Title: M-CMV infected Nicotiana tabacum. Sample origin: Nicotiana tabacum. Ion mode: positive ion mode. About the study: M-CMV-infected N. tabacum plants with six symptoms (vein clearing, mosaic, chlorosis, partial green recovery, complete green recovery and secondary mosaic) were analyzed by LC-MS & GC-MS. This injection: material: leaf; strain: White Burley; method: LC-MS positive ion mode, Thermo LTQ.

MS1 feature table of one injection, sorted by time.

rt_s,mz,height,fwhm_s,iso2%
343,889.8,4.8e4,11,-
343,873.8,3.8e4,10,-
343,687.3,3.6e4,4,-
343,825.6,3.2e4,4,-
343,951.8,2.2e4,10,-
343,273.3,2.2e4,2,-
343,892.9,2.2e4,7,-
343,347.3,2.0e4,3,-
343,933.8,1.9e4,11,-
343,929.3,1.8e4,4,-
343,612.6,1.7e4,3,-
343,945.8,1.6e4,7,-
343,600.6,1.6e4,7,-
343,565.9,1.5e4,3,-
343,533.3,1.4e4,2,-
343,386.3,1.4e4,2,-
343,770.5,1.4e4,3,-
344,317.4,5.8e4,2,-
344,568.1,3.1e4,2,-
344,823.8,2.4e4,11,-
344,334.3,2.4e4,4,-
344,858.6,1.5e4,3,-
344,926.5,1.4e4,2,-
345,975.8,6.7e4,3,-
345,827.8,6.1e4,3,-
345,613.7,3.8e4,5,-
345,846.7,3.5e4,2,-
345,619.8,3.2e4,9,-
345,970.2,2.1e4,3,-
345,862.5,2.0e4,5,-
345,200.2,1.9e4,5,-
345,447.6,1.5e4,4,-
345,783.7,7.1e4,3,-
345,836.3,2.2e4,7,-
345,915.2,2.1e4,2,-
345,448.3,1.8e4,3,-
345,884.3,1.6e4,2,-
345,964.8,1.4e4,2,-
346,633.1,2.5e4,3,-
346,878.6,2.3e4,3,-
